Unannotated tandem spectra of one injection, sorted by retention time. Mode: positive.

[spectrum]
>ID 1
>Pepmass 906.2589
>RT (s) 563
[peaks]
147.0659/2.0%
149.0452/1.3%
207.0329/3.3%
221.0853/14.6%
225.0435/2.1%
239.0957/1.8%
266.9999/2.7%
281.0522/16.0%
295.1040/7.5%
299.0625/4.0%
341.0190/16.5%
355.0706/42.0%
359.0294/3.9%
369.1229/3.5%
400.9863/3.2%
415.0379/6.6%
429.0890/56.0%
475.0028/1.3%
489.0562/3.7%
503.1083/10.4%
577.1265/3.8%
651.1454/4.2%
889.2325/8.2%
903.3448/4.1%
906.2567/100.0%

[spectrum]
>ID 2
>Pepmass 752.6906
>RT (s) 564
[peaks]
88.1135/30.5%
89.1173/1.0%
361.2730/2.3%
369.3528/0.8%
453.3881/0.8%
454.3936/0.9%
455.4014/1.5%
469.3581/1.0%
535.4836/0.6%
563.5030/1.1%
637.5488/1.2%
637.5676/1.1%
692.5066/1.3%
711.3865/1.7%
717.5649/1.4%
717.6047/0.7%
735.5607/0.9%
752.6861/100.0%

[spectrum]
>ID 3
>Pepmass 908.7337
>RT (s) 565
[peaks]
147.0653/7.0%
207.0320/9.7%
221.0840/33.9%
222.0851/10.4%
223.0824/8.9%
266.9993/11.3%
281.0510/36.3%
282.0520/14.7%
283.0492/14.8%
295.1040/8.4%
299.0628/7.4%
341.0182/44.1%
342.0187/22.1%
343.0164/26.7%
355.0702/89.2%
356.0712/46.4%
357.0690/57.3%
359.0287/8.3%
415.0367/8.3%
417.0363/6.9%
429.0891/100.0%
430.0897/63.5%
431.0876/92.5%
505.1039/11.3%
597.4870/15.4%
599.5020/14.1%
891.2338/17.0%
908.7348/28.8%

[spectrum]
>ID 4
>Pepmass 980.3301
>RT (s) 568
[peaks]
88.1134/18.8%
89.1138/2.5%
221.0908/0.9%
281.0398/0.8%
341.0170/1.4%
355.0670/2.1%
415.0312/0.6%
429.0845/1.2%
429.1006/1.0%
503.1239/3.1%
786.1262/1.3%
947.2050/1.0%
980.3231/100.0%

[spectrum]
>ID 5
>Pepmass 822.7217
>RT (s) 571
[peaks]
102.1288/100.0%
184.0735/6.6%
512.4862/3.7%
521.4559/6.3%
523.4689/10.9%
540.4767/4.8%
542.4914/12.7%
563.5067/3.9%
575.5017/4.7%
577.5253/3.9%
599.4876/5.1%
685.6992/5.5%
745.6023/8.2%
762.5386/41.0%
763.5343/7.0%
763.5645/9.9%
763.6302/7.7%
778.5424/5.2%
780.5438/7.1%
787.6461/15.6%
787.7452/10.4%
805.6171/3.9%
805.6794/11.2%
820.0260/6.6%
820.0809/4.0%

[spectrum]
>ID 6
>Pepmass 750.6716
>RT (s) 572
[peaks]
88.1132/14.4%
439.3781/1.1%
451.3773/1.8%
453.3914/0.6%
465.3929/1.1%
467.4063/0.9%
477.3973/3.1%
479.4082/1.4%
479.4334/0.6%
493.4175/1.2%
505.4248/1.2%
521.4552/2.5%
535.4684/0.9%
549.4877/11.0%
561.4969/0.8%
563.5017/1.3%
577.5120/1.0%
715.6550/1.4%
748.2442/1.3%
750.6698/100.0%

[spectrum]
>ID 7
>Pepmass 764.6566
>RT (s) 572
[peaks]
102.1279/10.4%
183.1737/2.3%
209.1911/2.7%
263.2401/2.3%
465.3932/57.2%
467.4082/32.0%
491.4050/4.5%
491.4239/2.3%
493.4263/100.0%
519.4381/41.6%
521.4571/50.8%
547.4721/85.8%
549.4933/2.5%
575.5019/33.5%
579.5374/8.7%
603.5262/4.5%
617.1791/4.2%
747.6460/5.8%
762.2217/2.2%

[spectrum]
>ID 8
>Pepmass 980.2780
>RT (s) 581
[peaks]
147.0656/2.5%
149.0448/1.6%
207.0325/3.3%
221.0848/14.2%
225.0433/2.2%
239.0945/1.9%
266.9987/1.9%
281.0514/23.0%
295.1040/8.6%
299.0625/8.4%
341.0186/13.6%
355.0703/30.8%
359.0283/3.4%
369.1230/5.9%
400.9854/2.0%
415.0371/10.6%
429.0884/41.0%
475.0044/1.5%
489.0551/2.2%
503.1070/42.0%
563.0754/1.5%
577.1254/2.3%
651.1432/1.7%
725.1638/2.6%
947.2200/1.5%
963.2502/11.9%
977.1182/4.9%
980.2746/100.0%

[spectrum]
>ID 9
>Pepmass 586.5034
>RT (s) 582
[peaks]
88.1121/100.0%
313.2776/13.2%
327.2461/6.0%
355.2782/21.9%
383.3080/26.0%
397.3239/3.3%
413.2715/10.1%
425.3471/30.8%
551.4848/33.2%
551.5217/3.9%
569.4388/19.8%
586.4977/55.2%

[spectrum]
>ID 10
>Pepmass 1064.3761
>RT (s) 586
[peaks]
100.1142/7.0%
102.1290/37.7%
125.0003/1.8%
184.0752/6.4%
821.6588/1.8%
822.6604/2.7%
1064.3727/100.0%

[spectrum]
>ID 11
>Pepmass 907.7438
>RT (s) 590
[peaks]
59.0636/3.4%
355.0746/1.4%
355.2886/1.3%
429.0952/2.0%
430.0929/2.2%
517.4227/1.4%
549.4917/1.9%
575.5075/2.8%
577.5281/1.2%
592.5457/1.8%
608.5372/2.7%
621.4874/1.5%
648.5140/1.1%
847.6338/53.8%
848.6382/4.0%
889.8243/3.4%
890.7122/1.5%
890.7449/1.5%
907.7513/100.0%

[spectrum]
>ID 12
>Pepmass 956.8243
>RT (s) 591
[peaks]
88.1130/3.3%
609.4952/1.0%
610.4860/1.1%
625.4967/1.2%
637.5323/0.9%
772.6448/2.2%
797.6677/1.2%
798.6710/7.1%
873.6877/0.9%
873.7170/1.1%
874.6948/43.2%
896.5342/1.5%
897.6398/1.4%
898.7098/2.4%
921.7905/2.8%
921.8336/1.0%
939.7355/1.3%
939.7615/2.6%
947.7010/1.4%
956.8105/100.0%

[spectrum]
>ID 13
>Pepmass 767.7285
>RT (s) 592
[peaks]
465.3939/2.9%
466.3973/4.7%
467.4098/54.4%
468.4130/85.6%
493.4247/57.4%
494.4292/100.0%
495.4402/16.1%
496.4435/30.4%
521.4547/31.3%
522.4597/61.8%
523.4740/5.6%
524.4750/11.7%
549.4857/29.7%
550.4908/69.9%
551.5054/3.1%
552.5081/7.6%
577.5173/20.9%
578.5212/71.8%
606.5457/3.3%
750.6725/4.8%

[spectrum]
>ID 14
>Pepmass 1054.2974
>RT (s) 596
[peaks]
147.0656/2.3%
149.0446/1.7%
207.0324/3.3%
221.0846/15.3%
225.0428/2.3%
239.0950/2.4%
266.9998/2.3%
281.0512/21.0%
295.1035/10.7%
299.0622/8.1%
326.9664/1.3%
341.0183/10.5%
355.0695/39.0%
359.0292/2.7%
369.1219/7.7%
373.0799/1.3%
400.9848/2.1%
415.0369/9.9%
429.0879/34.1%
475.0037/1.1%
489.0555/3.4%
503.1073/33.9%
577.1260/15.0%
799.1795/2.8%
1021.2379/2.7%
1037.2699/19.8%
1050.9036/5.5%
1054.2926/100.0%

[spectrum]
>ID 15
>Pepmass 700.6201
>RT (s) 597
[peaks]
137.1297/2.0%
159.1181/4.0%
201.1666/5.5%
245.2262/3.0%
255.2131/7.2%
287.2726/4.7%
301.2911/6.7%
367.3347/100.0%
369.3547/8.2%
385.3446/38.1%
401.3585/3.4%
403.3588/16.5%
580.5458/7.2%
581.8813/3.1%
602.5200/14.7%
647.5773/3.3%
665.5930/5.5%
700.6184/78.2%

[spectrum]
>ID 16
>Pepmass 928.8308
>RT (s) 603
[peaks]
60.0829/0.7%
88.1122/1.4%
102.1285/29.6%
291.2279/0.6%
593.2543/0.8%
599.5028/4.1%
601.5217/3.0%
623.4980/1.7%
623.5178/0.9%
817.5090/1.1%
835.5375/0.8%
863.6039/1.0%
885.7385/0.8%
893.6310/1.9%
893.7565/0.8%
910.8537/0.9%
911.6752/0.9%
911.7228/5.7%
920.7450/0.9%
928.8268/100.0%

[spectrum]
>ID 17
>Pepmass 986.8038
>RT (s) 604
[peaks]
59.0636/7.8%
88.1134/9.5%
102.1323/2.5%
325.2251/2.5%
575.5135/3.5%
587.4765/2.6%
589.4955/4.6%
597.4963/9.4%
599.5172/2.6%
639.5024/5.7%
640.5108/3.7%
852.7511/2.5%
865.5711/2.5%
875.7038/12.5%
875.7444/2.9%
876.7162/5.0%
898.7818/5.7%
901.7236/77.8%
904.7386/20.8%
926.6791/100.0%
927.6219/4.1%
927.6506/15.9%
927.6868/7.6%
942.6532/8.3%
942.6830/4.7%
942.7105/9.1%
969.6619/8.4%
969.6945/11.3%

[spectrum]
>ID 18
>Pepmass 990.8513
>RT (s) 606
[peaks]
88.1128/16.4%
549.4968/0.9%
575.5087/0.8%
599.4869/0.9%
601.5206/1.6%
649.5110/0.8%
679.5671/0.8%
826.6804/0.8%
826.7256/0.7%
909.5270/0.9%
927.5402/0.5%
955.6151/1.4%
973.6537/3.0%
973.7504/0.7%
973.7885/1.1%
987.6401/0.9%
990.8453/100.0%

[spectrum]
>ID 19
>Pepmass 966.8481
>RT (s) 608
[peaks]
88.1134/20.9%
549.4912/0.5%
575.5013/1.4%
577.5212/0.5%
597.4807/0.6%
651.5345/0.7%
906.6647/1.2%
906.7017/0.5%
949.7517/0.6%
966.8469/100.0%

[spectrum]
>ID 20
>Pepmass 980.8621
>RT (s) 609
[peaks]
102.1285/35.9%
291.2331/3.5%
347.2573/1.1%
429.0869/2.0%
576.5067/1.3%
599.5009/2.5%
655.4909/5.4%
794.7184/1.4%
945.7215/2.0%
945.8145/2.1%
963.7237/54.8%
980.8578/100.0%

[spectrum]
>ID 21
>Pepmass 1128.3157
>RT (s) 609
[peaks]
147.0662/1.2%
149.0456/0.9%
207.0327/2.1%
221.0852/10.8%
225.0435/1.5%
239.0956/1.7%
266.9999/1.3%
281.0520/12.7%
295.1040/7.7%
299.0625/3.9%
341.0192/7.3%
355.0706/27.6%
359.0296/1.9%
369.1233/5.9%
400.9857/1.2%
415.0374/5.1%
429.0887/31.5%
443.1396/0.7%
489.0560/2.2%
503.1084/18.6%
563.0739/0.7%
577.1273/7.1%
651.1451/4.0%
873.2020/1.6%
1095.2574/2.5%
1111.2892/16.2%
1124.6771/4.1%
1128.3115/100.0%

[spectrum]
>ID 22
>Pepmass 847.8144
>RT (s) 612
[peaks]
237.2216/2.9%
245.2268/2.5%
263.2373/7.9%
264.2406/3.9%
265.2530/2.5%
313.2728/2.9%
547.4711/57.7%
548.4743/80.2%
549.4857/78.4%
550.4883/100.0%
551.5007/2.8%
552.5072/5.0%
573.4866/60.4%
574.4893/89.1%
575.5014/58.3%
576.5041/85.5%
577.5174/3.5%
578.5203/6.6%
601.5181/49.1%
602.5208/83.9%
603.5347/2.4%
604.5353/7.0%
812.7207/8.8%
830.7298/44.7%
845.0358/8.3%

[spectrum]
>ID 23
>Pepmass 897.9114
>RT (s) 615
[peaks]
203.1788/5.6%
269.2256/5.6%
285.2225/5.4%
287.2370/8.9%
288.2379/4.4%
313.2729/13.6%
314.2765/5.3%
337.2742/4.8%
339.2895/5.2%
549.4874/11.6%
550.4901/19.2%
551.5029/14.9%
552.5050/23.6%
575.5031/53.6%
576.5065/100.0%
577.5182/37.6%
578.5210/67.1%
597.4860/11.1%
598.4905/19.6%
599.5020/16.2%
600.5079/28.6%
601.5210/5.1%
623.5029/24.1%
624.5068/61.3%
626.5222/8.5%
862.7369/5.6%
880.7460/65.3%
894.8724/5.0%

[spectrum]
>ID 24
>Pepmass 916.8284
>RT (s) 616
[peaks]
59.0626/1.0%
88.1133/20.3%
575.5059/0.7%
601.5140/1.3%
603.5338/5.8%
605.5480/32.3%
615.4976/1.2%
617.5116/1.1%
898.8555/0.8%
899.7697/6.4%
916.8228/100.0%

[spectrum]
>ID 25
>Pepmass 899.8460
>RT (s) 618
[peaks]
245.2264/2.4%
261.2217/4.6%
262.2252/2.1%
263.2372/6.8%
264.2407/3.2%
265.2535/3.8%
337.2747/3.8%
338.2765/2.4%
339.2909/5.9%
340.2940/3.3%
575.5035/8.9%
576.5068/15.6%
597.4879/2.3%
598.4902/4.4%
599.5018/71.9%
600.5054/94.6%
601.5171/79.6%
602.5200/100.0%
603.5359/24.2%
604.5364/41.3%
625.5180/7.5%
626.5210/17.2%
628.5355/3.9%
864.7504/16.0%
881.7564/2.7%
882.7596/99.6%
896.8925/8.4%

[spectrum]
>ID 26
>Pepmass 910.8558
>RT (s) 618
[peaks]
203.1795/4.4%
262.2540/6.5%
264.2694/5.8%
269.2261/4.7%
287.2384/6.7%
313.2591/4.5%
337.2740/4.0%
339.2906/6.8%
561.4908/3.1%
563.5031/15.7%
575.5033/4.6%
577.5151/17.4%
587.4987/4.4%
589.5180/100.0%
591.5361/9.7%
601.5237/7.5%
611.5021/31.4%
612.6066/13.9%
613.5166/21.9%
623.5043/20.2%
625.5180/15.8%
630.6196/5.8%
637.5194/18.9%
651.5353/9.2%
875.7610/4.1%
892.8447/82.8%
893.7513/51.6%
903.7392/10.7%

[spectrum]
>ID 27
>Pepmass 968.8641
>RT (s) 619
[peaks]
88.1136/27.7%
599.5055/0.8%
968.8586/100.0%

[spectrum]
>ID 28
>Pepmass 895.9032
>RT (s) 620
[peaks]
88.1142/100.0%
89.1174/23.3%
116.1451/14.2%
523.4752/7.0%
524.4803/11.3%
551.4929/11.0%
574.4892/13.0%
577.5204/12.1%
578.5165/11.8%
579.5325/11.5%
581.5248/5.9%
596.5705/6.2%
597.4901/11.3%
598.5001/7.7%
598.6022/15.7%
600.5151/6.2%
600.6200/8.2%
624.4984/6.4%
808.5837/9.0%
827.7068/19.4%
830.6612/12.9%
848.6917/11.7%
860.7121/16.3%
865.7096/15.9%
865.7495/11.7%
878.7094/9.4%
878.7513/13.0%
878.7834/6.0%

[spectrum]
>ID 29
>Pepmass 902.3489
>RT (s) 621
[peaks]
596.8580/6.7%
597.8631/100.0%
598.8682/8.0%
600.5054/3.2%
601.5124/5.8%
602.5175/7.4%
603.5260/6.4%
604.5330/6.6%
605.5406/2.8%
606.5446/2.2%
612.8873/3.8%
613.8904/55.2%
614.8965/3.8%
628.5318/2.1%
884.7715/5.9%

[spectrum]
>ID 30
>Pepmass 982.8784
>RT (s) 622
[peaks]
60.0834/0.8%
88.1134/0.9%
102.1287/41.2%
549.4885/0.8%
575.4971/0.8%
599.5004/0.9%
603.5364/1.6%
848.7814/1.4%
965.6879/1.1%
965.7330/3.8%
979.7932/1.0%
982.8788/100.0%

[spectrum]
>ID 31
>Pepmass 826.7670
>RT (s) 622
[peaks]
523.4733/4.7%
524.4775/4.3%
525.4773/10.1%
525.5142/1.4%
526.4830/11.8%
527.4790/6.5%
549.4967/0.6%
550.4871/5.5%
551.4944/15.9%
552.5004/20.9%
553.5015/14.7%
554.5064/1.2%
554.5226/1.4%
555.5147/3.1%
577.5028/0.5%
578.5275/2.9%
579.5256/8.1%
580.5302/10.7%
581.5314/9.2%
608.5703/0.7%
609.5699/0.7%
809.7490/1.0%
824.1144/1.2%
826.7631/100.0%

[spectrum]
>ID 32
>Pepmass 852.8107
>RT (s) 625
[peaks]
239.2377/4.3%
240.2429/2.4%
315.2779/2.7%
523.4695/4.3%
548.4853/3.2%
549.4935/20.6%
550.4904/30.5%
551.4965/45.9%
552.5038/61.0%
553.5042/41.6%
554.5137/39.5%
555.5173/18.8%
575.5046/31.9%
576.5064/60.5%
577.5102/67.0%
578.5139/100.0%
579.5141/68.4%
580.5264/16.1%
580.5472/4.6%
581.5261/14.0%
604.5353/11.6%
606.5463/13.7%
607.5483/4.0%
801.6212/3.9%
817.6652/4.6%
835.7506/7.9%
849.7744/8.8%
850.0220/5.5%

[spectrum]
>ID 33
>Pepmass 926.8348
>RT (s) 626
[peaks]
203.1788/6.7%
204.1826/3.8%
269.2264/5.4%
270.2287/5.4%
287.2370/8.5%
288.2390/8.5%
314.2579/3.7%
339.2898/7.4%
340.2939/7.5%
341.3006/6.0%
576.5081/3.7%
577.5167/9.7%
578.5217/19.1%
579.5253/15.4%
602.5231/6.0%
603.5340/36.2%
604.5361/95.8%
605.5395/100.0%
624.5046/9.7%
625.5132/24.8%
626.5219/42.8%
627.5248/58.2%
628.5392/13.2%
629.5400/16.9%
652.5392/16.3%
653.5422/23.4%
891.7682/5.0%
909.7790/76.3%

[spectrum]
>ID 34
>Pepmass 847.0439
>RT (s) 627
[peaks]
537.4750/9.9%
547.4518/4.0%
547.4731/20.0%
547.5038/8.0%
547.5614/9.9%
547.5781/6.0%
549.4852/91.9%
551.4799/4.0%
551.5050/19.0%
573.4865/100.0%
575.4901/16.3%
575.5104/27.2%
577.5208/6.1%
601.5095/30.8%
603.5307/6.3%
829.7035/7.3%
829.7396/20.8%

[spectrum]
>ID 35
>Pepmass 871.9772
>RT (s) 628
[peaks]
250.2604/24.7%
572.5834/56.1%
574.4885/74.9%
574.5670/37.5%
574.5908/81.1%
575.5359/37.5%
576.5134/100.0%
598.4948/76.4%
598.5691/12.7%
598.5990/44.6%
600.4974/38.3%
784.5833/43.7%
854.7471/60.9%
854.8523/45.7%

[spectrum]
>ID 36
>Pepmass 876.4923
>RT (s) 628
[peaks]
263.2363/3.1%
265.2519/2.1%
575.5030/42.7%
576.5067/89.4%
577.5162/53.9%
578.5220/82.2%
579.5250/16.1%
601.5180/39.3%
602.5222/100.0%
603.5259/22.1%
604.5377/8.4%
840.7482/2.1%
858.7604/11.9%
859.7659/4.1%

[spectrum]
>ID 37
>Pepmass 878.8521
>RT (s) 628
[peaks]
264.2396/3.1%
575.5032/5.8%
576.5045/27.6%
577.5067/66.6%
578.5131/100.0%
579.5208/97.2%
580.5260/76.0%
581.5272/44.7%
601.5171/5.3%
602.5193/22.8%
603.5229/72.8%
604.5271/84.2%
605.5297/63.0%
606.5441/8.4%
607.5411/3.5%
843.7579/3.0%
861.7684/26.6%
875.9390/2.6%
875.9813/2.6%

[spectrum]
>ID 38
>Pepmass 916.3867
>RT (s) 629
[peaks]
610.8724/13.1%
611.8781/100.0%
612.8851/95.5%
613.8914/43.7%
614.8933/5.5%
913.3912/2.2%

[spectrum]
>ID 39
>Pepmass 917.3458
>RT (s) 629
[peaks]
610.8847/2.3%
611.8784/16.3%
612.8837/100.0%
613.8912/73.5%
614.8956/9.7%
914.3969/2.0%
917.3423/92.1%

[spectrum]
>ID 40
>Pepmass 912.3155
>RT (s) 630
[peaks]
591.5314/0.6%
606.8472/1.8%
607.8531/19.3%
608.8594/22.8%
609.8656/22.1%
610.8723/15.0%
611.8766/10.1%
612.8820/6.4%
613.8892/2.3%
894.8616/1.2%
912.3144/100.0%

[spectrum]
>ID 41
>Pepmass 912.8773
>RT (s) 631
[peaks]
203.1791/2.9%
264.2682/13.5%
269.2265/3.1%
287.2359/6.6%
327.2888/2.7%
339.2899/2.9%
565.5190/2.7%
589.5160/4.8%
591.5335/63.1%
599.5015/3.6%
603.5302/4.0%
608.8610/3.0%
609.8646/2.7%
610.8714/2.1%
611.5009/3.1%
612.6059/3.0%
613.5165/17.3%
614.6215/18.1%
615.5326/4.2%
625.5181/15.2%
627.5332/3.4%
630.6161/4.9%
632.6323/2.2%
639.5325/4.0%
894.8619/100.0%
895.7720/17.0%

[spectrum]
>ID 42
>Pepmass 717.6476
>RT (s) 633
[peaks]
135.1170/2.1%
161.1333/2.2%
369.3517/31.5%
370.3544/86.4%
371.3578/100.0%
372.3617/34.1%
700.6041/3.7%

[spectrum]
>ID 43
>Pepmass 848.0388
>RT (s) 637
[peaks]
222.7975/17.4%
222.9018/23.2%
227.1787/41.0%
547.4709/36.3%
547.5082/45.4%
548.4729/100.0%
548.5042/30.3%
549.4881/39.4%
550.4957/88.0%
550.5273/48.6%
574.4922/65.1%
575.4811/77.6%
576.5041/46.6%
588.5437/9.4%
601.5175/19.0%
602.5209/28.6%
746.6505/21.2%
760.5809/10.7%
830.8374/44.8%

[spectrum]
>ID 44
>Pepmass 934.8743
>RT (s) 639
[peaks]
88.1135/3.4%
102.1288/29.5%
577.5183/1.1%
587.5529/0.6%
599.5020/0.9%
625.5173/0.9%
881.7592/6.4%
916.8824/0.6%
917.7524/0.6%
917.7871/1.0%
931.8683/0.8%
934.8748/100.0%

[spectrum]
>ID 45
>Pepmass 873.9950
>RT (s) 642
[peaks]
203.1803/3.5%
263.2417/8.0%
573.4882/11.8%
574.4806/8.8%
574.5908/100.0%
575.4757/11.8%
575.5048/49.3%
576.4999/89.1%
576.5399/8.8%
576.5968/17.7%
591.5294/32.1%
599.4708/7.5%
599.5016/48.8%
600.5054/76.6%
601.5160/12.0%
602.5225/39.9%
603.5440/15.1%
671.9802/6.4%
772.7081/13.6%
786.5854/10.3%
786.6075/28.4%
829.5746/4.4%
856.7316/17.9%
856.7697/9.0%
856.8680/10.8%

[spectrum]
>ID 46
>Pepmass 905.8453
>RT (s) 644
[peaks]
575.4991/5.8%
576.5077/16.9%
578.5161/3.5%
579.5245/3.3%
580.5286/4.3%
601.5173/12.3%
602.5240/21.3%
603.5287/59.7%
604.5348/74.3%
605.5411/100.0%
606.5450/88.0%
607.5557/37.2%
608.5617/34.8%
629.5434/3.2%
630.5528/4.6%
631.5587/9.6%
632.5632/12.6%
888.7997/17.5%
902.9318/4.8%

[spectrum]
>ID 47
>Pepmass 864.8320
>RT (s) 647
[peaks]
551.4999/11.7%
563.4994/27.1%
565.5176/84.3%
577.5167/72.3%
579.5344/13.1%
591.5328/100.0%
593.5437/3.0%
605.5476/11.9%
847.7762/3.3%
862.0269/2.1%

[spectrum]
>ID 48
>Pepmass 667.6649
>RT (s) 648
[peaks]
147.1171/2.8%
161.1326/3.2%
243.2111/2.2%
369.3520/76.3%
370.3554/100.0%

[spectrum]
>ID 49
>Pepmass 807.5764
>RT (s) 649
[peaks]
319.1934/15.5%
337.2029/3.6%
369.3511/22.3%
379.2151/8.3%
747.5558/100.0%
748.5544/7.1%
807.5821/15.2%

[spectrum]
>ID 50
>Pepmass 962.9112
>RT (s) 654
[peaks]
88.1133/7.2%
102.1283/20.4%
113.0701/1.7%
114.0915/2.4%
577.4983/1.0%
579.5333/17.9%
613.5522/1.1%
617.5839/1.1%
617.5936/1.1%
641.5939/2.0%
693.5076/1.5%
927.7835/2.7%
945.7889/3.8%
945.8203/1.5%
945.8453/2.0%
962.9002/100.0%

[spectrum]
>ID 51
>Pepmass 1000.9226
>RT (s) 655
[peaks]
88.1133/19.4%
579.5145/2.3%
579.5414/6.8%
585.3603/0.9%
603.5174/0.9%
603.5475/2.6%
605.5473/5.2%
606.5312/0.9%
642.5172/0.9%
644.5193/0.7%
866.8178/14.1%
872.8077/0.8%
919.5566/1.7%
919.5966/0.8%
919.6146/1.7%
940.6994/2.8%
958.7286/0.9%
983.6776/1.2%
983.7222/4.0%
983.8259/0.9%
983.8591/0.6%
1000.9233/100.0%

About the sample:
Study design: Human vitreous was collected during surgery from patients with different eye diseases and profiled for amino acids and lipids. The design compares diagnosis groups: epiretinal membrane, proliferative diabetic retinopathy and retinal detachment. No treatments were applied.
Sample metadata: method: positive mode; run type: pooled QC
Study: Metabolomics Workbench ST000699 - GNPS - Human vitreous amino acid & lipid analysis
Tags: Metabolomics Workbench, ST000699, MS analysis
